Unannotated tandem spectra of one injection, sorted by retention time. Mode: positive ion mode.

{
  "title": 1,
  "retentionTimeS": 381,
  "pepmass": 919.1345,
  "mass": [102.0488, 113.0389, 115.0536, 117.0697, 124.0577, 131.0461, 133.0615, 134.0644, 144.0502, 146.0664, 155.0696, 157.0569, 159.0717, 161.0872, 166.0584, 168.0751, 175.0635, 177.0790, 178.0822, 190.0840, 199.0877, 201.0740, 219.0813, 221.0967, 243.1054, 265.1147, 309.1332, 353.1494],
  "I": [303, 45, 32, 61, 318, 63, 999, 59, 34, 259, 162, 21, 37, 29, 38, 102, 82, 518, 46, 56, 75, 16, 29, 149, 29, 33, 31, 20]
}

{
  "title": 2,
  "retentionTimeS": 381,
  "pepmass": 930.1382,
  "mass": [102.0488, 111.0519, 113.0388, 115.0536, 117.0689, 124.0576, 131.0453, 133.0614, 134.0644, 144.0497, 146.0663, 155.0697, 159.0712, 161.0869, 166.0581, 168.0749, 175.0633, 177.0791, 178.0819, 188.0680, 190.0841, 199.0876, 212.0928, 219.0819, 221.0968, 243.1055, 265.1145, 309.1331],
  "I": [291, 26, 58, 30, 69, 336, 73, 999, 55, 33, 298, 179, 50, 33, 47, 137, 105, 673, 39, 34, 57, 94, 26, 35, 156, 41, 53, 38]
}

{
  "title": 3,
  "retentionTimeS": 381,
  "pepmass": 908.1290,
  "mass": [102.0487, 113.0387, 115.0543, 117.0690, 124.0574, 131.0452, 133.0611, 134.0640, 135.0759, 144.0488, 146.0661, 155.0700, 159.0713, 161.0858, 166.0589, 168.0749, 175.0635, 177.0789, 178.0820, 190.0841, 199.0874, 201.0731, 212.0929, 219.0798, 221.0968, 243.1044, 265.1141, 309.1315],
  "I": [310, 67, 38, 87, 371, 61, 999, 82, 21, 50, 321, 199, 41, 25, 35, 158, 104, 578, 56, 62, 76, 27, 27, 42, 152, 32, 55, 23]
}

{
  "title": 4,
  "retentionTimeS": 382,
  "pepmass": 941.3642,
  "mass": [102.0456, 111.0488, 113.0353, 117.0653, 124.0537, 131.0410, 133.0571, 134.0605, 144.0453, 146.0616, 155.0649, 157.0522, 159.0667, 161.0815, 166.0543, 168.0702, 175.0576, 177.0736, 178.0768, 190.0780, 199.0812, 210.0701, 212.0861, 219.0735, 221.0899, 243.0976, 265.1057, 309.1211],
  "I": [305, 27, 45, 97, 435, 84, 999, 55, 43, 335, 180, 24, 37, 31, 36, 121, 95, 622, 47, 58, 110, 24, 24, 39, 169, 42, 57, 30]
}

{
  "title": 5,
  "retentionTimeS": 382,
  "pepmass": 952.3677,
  "mass": [102.0452, 113.0345, 115.0508, 117.0655, 124.0538, 131.0419, 133.0571, 134.0596, 144.0449, 146.0618, 155.0651, 157.0505, 159.0661, 161.0820, 166.0533, 168.0702, 175.0583, 177.0733, 178.0766, 188.0614, 190.0778, 199.0818, 219.0749, 221.0898, 222.0926, 243.0969, 265.1063, 309.1223],
  "I": [218, 47, 32, 78, 310, 71, 999, 51, 40, 306, 151, 28, 56, 26, 55, 112, 87, 518, 60, 36, 55, 81, 41, 131, 21, 25, 59, 33]
}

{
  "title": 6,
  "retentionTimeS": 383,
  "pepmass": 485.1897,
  "mass": [89.0417, 102.0453, 111.0488, 113.0348, 115.0491, 117.0646, 124.0540, 131.0409, 133.0566, 134.0588, 138.0005, 139.0225, 146.0601, 147.0060, 152.0269, 155.0653, 159.0667, 168.0726, 174.0317, 175.0558, 177.0729, 178.0761, 188.9992, 196.0421, 221.0897, 245.0823, 262.0664, 277.0454],
  "I": [61, 654, 65, 61, 44, 74, 436, 76, 999, 87, 44, 91, 249, 72, 38, 132, 62, 77, 122, 70, 535, 94, 56, 57, 116, 41, 37, 40]
}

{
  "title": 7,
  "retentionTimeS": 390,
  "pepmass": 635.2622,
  "mass": [102.0484, 111.0529, 124.0568, 133.0604, 134.0629, 138.0060, 144.0491, 146.0658, 152.0304, 155.0691, 160.0147, 166.0576, 168.0744, 174.0374, 175.0608, 177.0777, 188.0667, 190.0837, 193.0739, 196.0474, 204.0321, 210.0760, 221.0951, 232.0829, 393.1340, 437.1515, 481.1689, 525.1868],
  "I": [456, 55, 514, 999, 81, 66, 223, 362, 50, 169, 73, 205, 141, 56, 58, 698, 135, 106, 49, 61, 49, 56, 184, 76, 72, 64, 67, 63]
}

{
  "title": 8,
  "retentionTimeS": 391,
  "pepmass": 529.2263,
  "mass": [102.0497, 111.0531, 124.0585, 131.0417, 133.0617, 134.0646, 138.0091, 144.0522, 146.0682, 152.0311, 155.0713, 160.0161, 166.0594, 168.0774, 174.0386, 175.0626, 177.0795, 178.0833, 188.0665, 189.0120, 218.0644, 221.0977, 262.0846, 277.0511, 327.1368, 349.1163, 395.1406, 437.1603],
  "I": [416, 102, 324, 52, 999, 120, 60, 118, 101, 88, 170, 139, 62, 123, 91, 84, 574, 57, 65, 55, 93, 136, 67, 58, 56, 53, 69, 87]
}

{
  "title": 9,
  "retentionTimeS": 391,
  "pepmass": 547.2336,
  "mass": [89.0449, 102.0498, 111.0532, 115.0541, 117.0693, 124.0583, 133.0623, 134.0650, 137.0376, 138.0063, 144.0505, 146.0676, 147.0106, 155.0712, 166.0597, 168.0775, 174.0408, 175.0623, 177.0806, 178.0845, 182.0267, 188.0688, 196.0516, 221.0971, 277.0415, 331.1126, 349.1195, 437.1556],
  "I": [45, 577, 69, 39, 63, 488, 999, 95, 55, 67, 120, 243, 50, 114, 59, 66, 84, 56, 470, 40, 67, 79, 51, 89, 41, 42, 44, 79]
}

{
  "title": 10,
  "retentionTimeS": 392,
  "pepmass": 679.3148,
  "mass": [102.0531, 110.0557, 120.0634, 124.0632, 131.0526, 132.0833, 133.0666, 136.0564, 144.0556, 146.0722, 152.0375, 155.0753, 161.0401, 166.0651, 168.0829, 177.0870, 178.0900, 188.0755, 204.0411, 210.0848, 221.1060, 232.0950, 233.0370, 262.0884, 277.0549, 321.0760, 525.2145, 670.2861],
  "I": [287, 151, 175, 433, 140, 202, 999, 268, 384, 393, 174, 206, 152, 499, 132, 847, 132, 446, 185, 284, 228, 174, 125, 142, 200, 140, 174, 128]
}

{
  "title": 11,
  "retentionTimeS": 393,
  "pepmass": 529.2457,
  "mass": [102.0525, 122.0447, 124.0634, 133.0673, 138.0144, 139.0274, 144.0560, 144.9963, 146.0722, 147.0730, 152.0378, 160.0207, 166.0641, 168.0804, 177.0878, 178.0968, 188.0720, 196.0593, 221.1060, 233.0343, 254.1087, 262.0875, 271.0936, 277.0523, 328.1126, 469.6897, 479.1826, 525.2100],
  "I": [441, 171, 654, 999, 190, 163, 524, 186, 428, 182, 397, 225, 252, 182, 749, 221, 250, 241, 266, 214, 188, 250, 170, 160, 160, 175, 225, 228]
}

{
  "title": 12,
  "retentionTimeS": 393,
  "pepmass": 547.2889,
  "mass": [102.0590, 111.0627, 124.0711, 133.0752, 138.0214, 144.0653, 146.0820, 147.0230, 152.0444, 155.0871, 159.0382, 159.0927, 168.0897, 173.0490, 174.0568, 175.0818, 177.0970, 182.0464, 182.0817, 183.0513, 190.1033, 205.0553, 219.0982, 232.1096, 240.0924, 262.1100, 393.1838, 394.1703],
  "I": [614, 128, 361, 999, 120, 342, 357, 131, 116, 162, 115, 140, 156, 105, 170, 110, 541, 108, 121, 110, 160, 106, 125, 126, 114, 159, 121, 121]
}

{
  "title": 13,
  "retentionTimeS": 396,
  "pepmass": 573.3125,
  "mass": [102.0618, 113.0520, 124.0735, 131.0521, 133.0782, 134.0826, 138.0233, 139.0252, 144.0693, 146.0852, 155.0909, 159.0934, 160.0366, 166.0820, 168.0959, 177.1022, 185.1647, 188.0932, 190.1130, 196.0764, 210.1024, 212.1257, 221.1256, 239.1385, 262.1051, 265.1502, 277.0800, 481.2436],
  "I": [763, 209, 953, 184, 999, 312, 173, 248, 385, 641, 354, 220, 157, 265, 374, 790, 158, 282, 154, 185, 167, 158, 190, 228, 192, 212, 159, 190]
}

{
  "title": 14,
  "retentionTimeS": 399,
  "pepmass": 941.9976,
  "mass": [102.0506, 120.0754, 129.0966, 173.1214, 187.0620, 187.1348, 213.0784, 215.1296, 216.0880, 231.0890, 242.1376, 243.1247, 259.0944, 277.1054, 286.1255, 316.0977, 356.1283, 630.3869, 630.8905, 698.7030, 716.4101, 716.9114, 717.4159, 773.4520, 823.4720, 823.9712, 840.3495, 888.9878],
  "I": [207, 999, 687, 188, 145, 196, 133, 187, 275, 148, 195, 137, 311, 181, 130, 130, 153, 138, 133, 139, 277, 237, 146, 132, 248, 304, 209, 181]
}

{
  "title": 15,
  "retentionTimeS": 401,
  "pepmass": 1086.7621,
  "mass": [120.0754, 121.0789, 129.0964, 173.1216, 201.1136, 215.1270, 216.0875, 233.0843, 259.0950, 277.1062, 286.1285, 541.7414, 564.2484, 712.2936, 716.4157, 716.9116, 772.9541, 823.4710, 823.9800, 824.4774, 840.3530, 888.9929, 889.4902, 889.9858, 997.0345, 997.5305, 1047.0439, 1047.5670],
  "I": [999, 185, 536, 182, 217, 236, 286, 281, 380, 288, 221, 199, 203, 182, 221, 184, 198, 303, 287, 322, 261, 233, 259, 241, 228, 189, 193, 231]
}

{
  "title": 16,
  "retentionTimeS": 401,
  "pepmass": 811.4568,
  "mass": [102.0531, 102.0615, 110.0670, 120.0758, 124.0768, 129.0973, 130.0603, 133.0795, 136.0690, 155.0992, 159.0765, 166.0573, 169.0862, 177.1063, 186.0784, 197.1189, 199.1685, 212.1336, 216.0904, 231.1060, 239.1392, 242.1393, 251.1343, 297.1473, 356.1298, 370.1474, 385.1692, 717.3661],
  "I": [308, 310, 405, 999, 271, 555, 257, 523, 537, 268, 239, 271, 245, 338, 300, 334, 322, 294, 282, 257, 280, 302, 324, 304, 306, 296, 257, 247]
}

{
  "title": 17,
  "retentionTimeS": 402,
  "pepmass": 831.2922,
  "mass": [102.0502, 120.0763, 129.0968, 133.0801, 136.0717, 157.0911, 159.0854, 173.1210, 181.0524, 187.0650, 187.1382, 197.1215, 198.0780, 199.0623, 199.1007, 201.1142, 205.0533, 215.1303, 216.0886, 242.1387, 243.1244, 244.0803, 259.0947, 327.1215, 438.1826, 630.3890, 773.4583, 823.4804],
  "I": [324, 999, 977, 184, 344, 233, 360, 182, 211, 181, 247, 195, 189, 202, 184, 248, 172, 197, 335, 213, 176, 172, 200, 182, 169, 164, 360, 172]
}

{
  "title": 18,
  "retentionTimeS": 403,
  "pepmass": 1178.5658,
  "mass": [104.0479, 110.0666, 120.0752, 124.0739, 129.0977, 132.0991, 136.0704, 171.0691, 172.0657, 185.1188, 189.1160, 191.1093, 201.1155, 214.1112, 226.1485, 230.1152, 245.0654, 284.1148, 514.2443, 522.2293, 654.8011, 656.3156, 656.8169, 684.8350, 716.4112, 823.9835, 940.5168, 1048.0610],
  "I": [177, 168, 499, 173, 999, 165, 388, 173, 215, 178, 230, 376, 180, 216, 210, 188, 173, 301, 232, 166, 170, 198, 193, 253, 179, 194, 190, 187]
}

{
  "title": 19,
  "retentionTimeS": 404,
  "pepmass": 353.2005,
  "mass": [102.9875, 111.9923, 121.0002, 125.0974, 130.0032, 132.0953, 139.0087, 149.0181, 167.9886, 176.9952, 177.0473, 181.0058, 185.9978, 195.0039, 196.0021, 200.0129, 203.9549, 204.0102, 207.0263, 209.0171, 222.9820, 223.0339, 225.0296, 233.0011, 237.0520, 251.0080, 256.9175, 269.0233],
  "I": [48, 61, 61, 41, 128, 149, 127, 359, 182, 275, 51, 72, 290, 999, 73, 47, 46, 419, 71, 123, 45, 166, 64, 60, 45, 59, 72, 45]
}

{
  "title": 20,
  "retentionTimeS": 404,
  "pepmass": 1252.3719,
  "mass": [110.0673, 120.0756, 129.0966, 136.0703, 159.0852, 183.1385, 185.0847, 189.1167, 191.1102, 201.0773, 201.1152, 217.0710, 219.1019, 226.1100, 226.1463, 249.1480, 284.1114, 300.1082, 500.2187, 647.2865, 656.5624, 684.8270, 685.3394, 812.3909, 836.3646, 912.7993, 950.4498, 964.7866],
  "I": [459, 946, 874, 946, 999, 222, 258, 290, 235, 290, 359, 278, 223, 244, 246, 327, 399, 262, 323, 232, 363, 288, 248, 254, 226, 303, 231, 229]
}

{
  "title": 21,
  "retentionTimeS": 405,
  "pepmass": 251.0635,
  "mass": [93.0372, 105.0337, 115.9545, 130.0019, 133.9648, 139.0027, 139.9840, 148.9906, 149.0169, 149.0856, 149.9919, 160.9883, 164.9538, 165.9843, 166.9725, 170.9857, 171.9969, 176.9962, 179.9864, 185.9980, 188.9679, 192.0874, 195.0045, 202.8601, 202.9846, 204.0083, 209.1018, 244.0494],
  "I": [111, 120, 154, 98, 139, 193, 95, 104, 999, 94, 92, 106, 112, 209, 125, 90, 95, 204, 206, 210, 95, 104, 301, 106, 134, 139, 103, 92]
}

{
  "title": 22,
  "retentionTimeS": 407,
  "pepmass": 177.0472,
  "mass": [46.0180, 90.9025, 92.8975, 93.0279, 111.0386, 116.9271, 118.9194, 120.0536, 121.0244, 121.0597, 122.0271, 122.8443, 131.9700, 137.0065, 141.0635, 144.0538, 144.0825, 146.9695, 148.9545, 149.0166, 149.9862, 150.0209, 151.0215, 151.0677, 151.1777, 160.9604, 169.0177],
  "I": [19, 24, 20, 67, 21, 20, 29, 15, 337, 16, 37, 15, 27, 24, 21, 16, 15, 29, 18, 999, 13, 135, 14, 13, 17, 26, 15]
}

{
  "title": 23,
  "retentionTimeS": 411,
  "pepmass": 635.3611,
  "mass": [102.0628, 111.0682, 115.0702, 117.0855, 120.0766, 124.0766, 131.0560, 133.0801, 134.0831, 136.0723, 144.0698, 146.0883, 147.0338, 155.0933, 166.0842, 175.0890, 177.1064, 188.0926, 190.1164, 193.1002, 205.0876, 217.0731, 219.1043, 232.1174, 328.1586, 380.1795, 393.1897, 569.2901],
  "I": [509, 136, 130, 127, 111, 199, 144, 999, 184, 123, 261, 451, 162, 233, 217, 134, 394, 387, 180, 177, 112, 121, 115, 138, 126, 113, 111, 119]
}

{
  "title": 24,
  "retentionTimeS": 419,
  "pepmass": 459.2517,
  "mass": [103.0346, 114.0437, 148.0424, 162.1112, 163.1174, 166.0552, 166.0937, 177.1676, 215.1022, 227.9446, 252.1307, 266.9660, 270.1504, 272.1747, 298.1467, 299.0568, 313.1958, 316.1537, 319.1925, 323.0910, 339.2241, 361.2124, 373.3067, 395.0764, 400.1754, 401.1815, 410.8491, 440.8463],
  "I": [35, 39, 40, 999, 83, 57, 38, 34, 38, 34, 34, 37, 39, 34, 136, 36, 34, 70, 34, 34, 35, 38, 38, 39, 201, 55, 50, 36]
}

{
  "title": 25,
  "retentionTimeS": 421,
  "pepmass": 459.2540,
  "mass": [75.9133, 95.0846, 149.0211, 157.0516, 161.0954, 162.1121, 162.1517, 163.1116, 165.0501, 167.0634, 171.1475, 180.0659, 191.1407, 221.8694, 251.0148, 252.1391, 264.9724, 272.1584, 278.9390, 285.1548, 303.2225, 306.2344, 307.0838, 345.8116, 400.1720, 413.9291, 417.7840, 425.1908],
  "I": [146, 105, 123, 141, 102, 999, 132, 105, 116, 109, 103, 118, 119, 123, 103, 183, 125, 116, 102, 107, 109, 105, 114, 102, 159, 114, 110, 103]
}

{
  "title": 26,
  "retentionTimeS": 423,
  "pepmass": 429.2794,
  "mass": [97.9887, 106.0727, 119.0965, 119.1149, 129.0553, 133.0644, 133.0805, 155.0898, 157.1039, 169.9689, 183.1572, 195.9412, 203.0639, 211.1852, 217.0694, 222.0470, 229.0569, 246.1165, 275.0121, 289.0863, 319.1158, 325.8408, 327.1014, 331.0644, 366.1821, 371.1437, 424.1462, 429.2816],
  "I": [109, 94, 109, 116, 106, 97, 102, 121, 100, 111, 104, 97, 133, 97, 95, 100, 95, 112, 100, 100, 99, 106, 95, 102, 116, 106, 99, 999]
}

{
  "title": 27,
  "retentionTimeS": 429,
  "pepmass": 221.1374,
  "mass": [72.0159, 94.8908, 105.0689, 108.0678, 109.0412, 117.0674, 120.9682, 121.0256, 121.0629, 122.0309, 133.1048, 135.0436, 142.0695, 145.0632, 146.0712, 147.0844, 148.0810, 149.0217, 149.0524, 151.0712, 155.0749, 159.0532, 159.0807, 161.0957, 162.0985, 164.1192, 206.0717, 219.1360],
  "I": [52, 64, 109, 52, 55, 57, 48, 122, 68, 50, 68, 56, 45, 96, 156, 79, 53, 999, 53, 47, 65, 65, 55, 311, 92, 80, 51, 46]
}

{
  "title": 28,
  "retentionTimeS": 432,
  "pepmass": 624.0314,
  "mass": [289.9418, 331.9522, 351.9573, 393.9703, 413.9757, 415.9713, 455.9858, 457.9825, 475.9916, 477.9878, 540.0053, 541.0059, 558.0155, 622.0290, 624.0308],
  "I": [10, 17, 12, 32, 20, 22, 29, 11, 25, 46, 135, 20, 40, 999, 24]
}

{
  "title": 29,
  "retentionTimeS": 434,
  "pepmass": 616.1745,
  "mass": [124.0794, 133.0860, 145.0178, 152.0667, 153.0616, 155.1029, 159.0799, 159.1000, 165.0832, 177.1113, 181.0996, 200.1483, 203.1048, 233.0685, 277.0994, 370.1869, 471.2484, 497.0603, 498.1522, 555.1649, 557.1617, 558.1652, 559.1673, 570.3112, 587.3166, 599.1588, 614.1781, 616.1738],
  "I": [22, 42, 22, 16, 17, 23, 16, 22, 16, 38, 16, 17, 29, 18, 20, 18, 20, 16, 39, 24, 368, 162, 49, 16, 16, 20, 82, 999]
}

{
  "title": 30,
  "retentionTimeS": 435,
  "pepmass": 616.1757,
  "mass": [124.0771, 177.1131, 498.1461, 499.1509, 543.1397, 544.1518, 555.1678, 556.1692, 557.1620, 558.1644, 559.1685, 560.1664, 601.1561, 614.1796, 616.1760],
  "I": [11, 7, 32, 12, 11, 8, 31, 9, 444, 151, 29, 6, 7, 62, 999]
}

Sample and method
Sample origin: Homo sapiens
MS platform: maXis
Preparation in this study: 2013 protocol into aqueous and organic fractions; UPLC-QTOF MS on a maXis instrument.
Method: aqueous extract, maXis
Material: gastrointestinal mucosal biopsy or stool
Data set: Human dataset
MassIVE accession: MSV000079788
